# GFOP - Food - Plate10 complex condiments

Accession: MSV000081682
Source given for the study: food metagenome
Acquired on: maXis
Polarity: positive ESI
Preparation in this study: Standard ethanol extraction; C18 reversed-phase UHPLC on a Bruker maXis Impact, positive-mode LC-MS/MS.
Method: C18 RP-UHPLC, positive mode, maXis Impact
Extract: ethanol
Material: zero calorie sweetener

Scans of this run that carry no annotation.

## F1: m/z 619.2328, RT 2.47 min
strong (>30%): 477.989 540.007 558.017
medium (5-30%): 180.102 198.075 200.074 235.108 289.941 295.129 331.954 351.963 353.959 355.131 373.142 374.144 393.972 403.151 413.981 415.974 421.164 455.989 475.994 541.005
weak (<5%): 120.080 125.992 181.102 260.092 261.093 267.942 287.946 311.947 313.115 373.967 395.964 439.172 559.023

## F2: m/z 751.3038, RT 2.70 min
strong (>30%): 373.140 421.161 439.172 457.183
medium (5-30%): 180.102 295.129 374.143 403.151 422.165 440.174 458.186
weak (<5%): 144.065 198.077 232.082 235.108 260.093 277.118 296.132 306.135 313.118 343.129 355.129 361.139 375.145 379.151 385.139 404.154 423.168

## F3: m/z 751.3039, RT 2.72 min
strong (>30%): 373.140 421.162 439.173 457.183
medium (5-30%): 180.102 235.108 295.129 374.144 403.151 422.165 440.176 458.186
weak (<5%): 144.066 198.076 232.082 258.114 260.093 277.118 296.133 306.133 313.120 343.129 355.130 361.140 375.145 379.150 385.141 404.154 423.167

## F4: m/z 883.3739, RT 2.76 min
strong (>30%): 295.129
medium (5-30%): 180.102 235.108 260.092 277.119 296.132
weak (<5%): 181.105 236.110 245.093 263.103

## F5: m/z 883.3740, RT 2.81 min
strong (>30%): 295.129
medium (5-30%): 180.102 235.108 260.091 277.118 296.132
weak (<5%): 181.105 236.112 263.103

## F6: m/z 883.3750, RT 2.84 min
strong (>30%): 295.129
medium (5-30%): 180.102 235.108 260.092 277.118 296.132
weak (<5%): 181.106 245.093 263.102 297.134

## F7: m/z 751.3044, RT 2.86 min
strong (>30%): 373.140 421.161 439.172 457.182
medium (5-30%): 180.102 295.129 374.144 403.151 422.164 440.176 458.185
weak (<5%): 144.065 198.077 232.082 235.108 258.113 260.092 277.118 296.132 306.134 313.119 343.129 355.129 361.141 375.146 379.150 385.139 404.154 423.167

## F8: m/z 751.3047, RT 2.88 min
strong (>30%): 373.140 421.161 439.172 457.183
medium (5-30%): 180.102 295.129 374.143 403.151 422.165 440.175 458.185
weak (<5%): 144.066 198.076 232.082 235.108 258.113 260.093 277.119 296.132 306.135 313.120 343.129 355.129 361.139 375.147 379.151 385.140 404.155 423.167

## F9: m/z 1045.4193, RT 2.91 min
strong (>30%): 295.130 373.139 421.160 439.171 457.183
medium (5-30%): 296.134 374.141 403.148 422.166 423.166 440.172 458.185 459.194 627.199 628.206
weak (<5%): 180.101 235.106 260.091 404.155

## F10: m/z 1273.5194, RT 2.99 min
strong (>30%): 421.160 439.172 457.182
medium (5-30%): 295.129 373.141 422.164 440.175 458.185
weak (<5%): 296.131 374.143 403.151 459.187

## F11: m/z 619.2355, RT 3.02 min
strong (>30%): 373.140 421.161
medium (5-30%): 96.044 180.102 200.071 235.108 258.112 260.092 295.127 313.120 355.130 374.144 403.150 404.154 422.167 477.989 540.007 558.015
weak (<5%): 120.079 126.055 144.065 180.067 198.077 232.081 306.134 343.132 361.138 375.147 385.141 393.971 413.977 439.172 455.988 475.990 565.203 583.213

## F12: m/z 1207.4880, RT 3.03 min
strong (>30%): 421.161 439.171 457.182
medium (5-30%): 295.129 373.141 374.143 403.148 422.164 440.176 458.184
weak (<5%): 423.171 459.185 583.209 619.238

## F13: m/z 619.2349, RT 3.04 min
strong (>30%): 373.140
medium (5-30%): 96.045 180.102 200.072 258.112 260.092 295.128 313.120 355.129 374.143 403.151 421.161 422.165 477.990 540.007 558.017
weak (<5%): 120.081 126.055 166.051 180.066 232.082 235.109 306.133 314.121 343.129 356.135 361.140 375.146 385.140 393.973 404.153 439.171 475.993 565.204 583.212

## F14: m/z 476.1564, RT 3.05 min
strong (>30%): 120.081 180.102 200.071 202.087 228.082 235.107 260.091 295.129 317.110 333.075 351.087 359.124 361.110 373.141 421.165
medium (5-30%): 143.033 313.118 329.106 334.072 343.125 355.133 443.139

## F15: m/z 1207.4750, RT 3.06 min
strong (>30%): 421.161 439.171 457.182
medium (5-30%): 295.128 373.140 374.144 403.150 422.165 440.176 458.185
weak (<5%): 296.132 423.166 459.186 583.212 619.238

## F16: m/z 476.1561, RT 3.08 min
strong (>30%): 120.083 180.103 200.071 202.081 228.083 235.107 295.129 313.120 317.111 329.110 333.079 334.057 351.087 352.090 359.120 373.139 374.142 403.149 443.144
medium (5-30%): 131.049 198.078 201.075 232.085 256.094 258.106 260.091 277.117 291.071 300.081 301.105 361.110 361.144 363.090 421.159

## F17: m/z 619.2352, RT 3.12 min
strong (>30%): 373.140
medium (5-30%): 180.102 200.070 258.112 260.092 313.118 355.130 374.144 403.151 404.152 421.161 422.164 540.005
weak (<5%): 96.044 120.080 126.055 166.050 180.066 235.107 295.127 306.133 343.128 361.140 375.146 385.140 439.171 477.988 558.015 565.203 583.213

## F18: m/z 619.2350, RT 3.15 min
strong (>30%): 373.140 421.161
medium (5-30%): 180.102 200.071 258.113 260.092 313.119 355.129 374.143 403.151 404.154 422.165 477.989 540.006
weak (<5%): 96.045 120.081 126.055 144.066 180.065 235.107 295.126 306.133 343.129 361.139 375.145 385.141 439.172 455.988 475.992 558.016 565.203 583.214

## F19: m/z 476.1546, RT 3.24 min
strong (>30%): 202.083 228.084 317.112 351.085 359.121 373.142
medium (5-30%): 120.081 166.044 172.077 180.100 192.104 200.068 247.110 290.070 300.064 301.088 307.129 308.079 318.119 329.111 333.075 355.126 361.109 374.133 419.134 421.159 443.141 461.158

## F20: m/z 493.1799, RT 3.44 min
strong (>30%): 331.127 493.180
medium (5-30%): 256.094 332.130 343.122 373.139 374.143
weak (<5%): 194.042 200.071 314.106 315.104 316.110 317.110 344.123 403.147 457.166

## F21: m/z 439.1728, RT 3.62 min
strong (>30%): 295.107 355.129
medium (5-30%): 97.028 120.078 143.058 152.069 180.100 189.104 200.068 217.097 229.100 245.091 277.120 296.110 297.122 325.122 326.123 356.130 385.146 403.149
weak (<5%): 96.045 122.061 127.039 150.057 154.050 161.066 171.086 172.074 182.060 201.074 230.096 262.107 315.136 323.101 357.136 404.150

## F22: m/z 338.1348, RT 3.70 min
strong (>30%): 120.081
medium (5-30%): 88.042 103.052 121.068 130.067 131.048 163.077 172.075 175.087 180.103 200.072 235.109 261.090

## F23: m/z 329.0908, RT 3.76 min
strong (>30%): 154.041
medium (5-30%): 105.032 125.015 155.042 156.038 209.049 214.066 234.034 269.076

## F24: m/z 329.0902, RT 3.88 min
strong (>30%): 154.041 156.039
medium (5-30%): 119.071 125.015 155.026 155.045 164.024 206.037 209.047 214.062 234.030
weak (<5%): 88.038 118.064 127.012 137.012 157.024 165.003 166.026 178.042 179.047 181.053 197.037 211.043 216.020 224.049 236.026 251.053 269.068

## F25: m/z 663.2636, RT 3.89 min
strong (>30%): 343.125 622.028
medium (5-30%): 345.137 540.013
weak (<5%): 202.075 623.038

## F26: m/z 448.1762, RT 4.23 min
strong (>30%): 120.080 180.101 200.070
medium (5-30%): 96.044 108.045 121.067 126.053 134.060 150.056 152.066 163.074 170.079 178.086 180.064 182.061 188.093 199.085 228.064 235.101 258.115 260.091 306.137 313.114 337.134 343.130 373.139 374.142 385.143 403.150
weak (<5%): 91.054 144.067 148.040 166.053 201.072 296.109 355.132

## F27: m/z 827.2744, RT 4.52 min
strong (>30%): 425.132
medium (5-30%): 407.122 426.136
weak (<5%): 246.037 408.124 427.139

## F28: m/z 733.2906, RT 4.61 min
strong (>30%): 96.044 126.054 144.065 180.101 200.069 260.093 355.129 375.119 379.150 403.151 470.157 649.251 679.262
medium (5-30%): 120.079 214.071 235.107 258.113 261.095 263.065 277.119 295.126 313.116 343.129 356.132 361.140 373.139 385.141 404.149 471.158 500.167 518.178 650.254 680.262 697.272 715.283 733.288

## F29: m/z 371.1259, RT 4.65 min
strong (>30%): 311.102
medium (5-30%): 120.081 121.064 149.035 223.092 251.082 312.107
weak (<5%): 198.086 279.077 283.109

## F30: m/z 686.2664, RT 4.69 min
strong (>30%): 120.081 180.102 185.055
medium (5-30%): 157.062 181.105 235.107 245.091 260.094 273.084 277.119 295.130 296.134 300.084 305.113 314.116 315.098 328.077 332.120 333.108 374.134 375.121 376.122 392.148 507.171 508.178
weak (<5%): 121.083 163.077 186.056 200.070 228.098 256.096 261.096 297.087 316.103 357.101 490.155

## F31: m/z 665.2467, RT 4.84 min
strong (>30%): 622.028
medium (5-30%): 486.149 540.006 623.033 665.245
weak (<5%): 260.094 440.153 477.990 487.150 663.252

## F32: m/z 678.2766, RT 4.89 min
strong (>30%): 384.155
medium (5-30%): 107.060 200.070 324.136 366.144 385.159
weak (<5%): 177.065 179.082 180.102 252.150 260.092 312.169 325.139 386.161 678.277

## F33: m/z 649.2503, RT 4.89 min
strong (>30%): 649.252
medium (5-30%): 180.105 221.089 357.146 372.155 398.171 426.167 428.178 444.176 472.170 589.230 633.257
weak (<5%): 200.070 329.110 343.128 373.156 429.186 471.165 590.244

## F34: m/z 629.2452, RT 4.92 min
strong (>30%): 180.101 192.101 247.107 307.130
medium (5-30%): 120.081 132.083 171.075 181.103 199.072 200.071 206.118 225.050 235.107 248.111 260.091 275.102 289.121 295.128 303.135 308.131 321.144 362.136 378.169 390.129 450.150 451.158 629.236
weak (<5%): 146.097 158.094 193.107 243.060 277.121 309.131 344.129 404.143 422.160

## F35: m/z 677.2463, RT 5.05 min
strong (>30%): 323.104 365.115
medium (5-30%): 121.065 132.046 176.035 190.049 193.062 295.108 311.141 324.081 324.107 337.120 355.132 356.129 366.115 383.126 384.131 426.168 674.257 677.244
weak (<5%): 120.080 163.075 178.050 180.101 260.103 325.116 385.139 402.165 427.177 470.156

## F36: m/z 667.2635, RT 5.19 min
strong (>30%): 237.087 622.030
medium (5-30%): 120.082 180.101 238.086 263.068 390.164 416.182 417.190 460.176 540.004 623.032 667.263
weak (<5%): 165.104 191.080 193.097 200.072 206.117 209.091 235.077 237.045 309.041 461.180 488.137 558.018 665.241

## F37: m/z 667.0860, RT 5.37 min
strong (>30%): 622.029
medium (5-30%): 375.116 623.033 665.207
weak (<5%): 120.081 180.104 414.130 486.118 540.003 621.924 624.034

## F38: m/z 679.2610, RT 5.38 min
strong (>30%): 108.044 200.071 260.091 307.108 325.118 367.129 385.139
medium (5-30%): 121.064 134.060 163.074 178.051 180.104 201.075 206.044 235.108 261.095 279.113 295.130 297.123 308.111 326.123 339.133 340.139 353.112 368.132 386.144
weak (<5%): 109.045 131.050 148.036 218.079 228.066 237.105 251.116 280.115 298.126 369.134

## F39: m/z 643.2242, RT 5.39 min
strong (>30%): 120.081 180.101
medium (5-30%): 103.053 121.083 163.077 261.083 358.103 487.167
weak (<5%): 172.074 181.109 200.072 235.111 260.096 464.126

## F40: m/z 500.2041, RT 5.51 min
strong (>30%): 88.039 120.082 180.101 235.107
medium (5-30%): 121.084 146.056 163.077 175.086 181.107 200.072 201.071 228.066 243.075 260.095 261.087 271.071 277.119 295.131 321.110
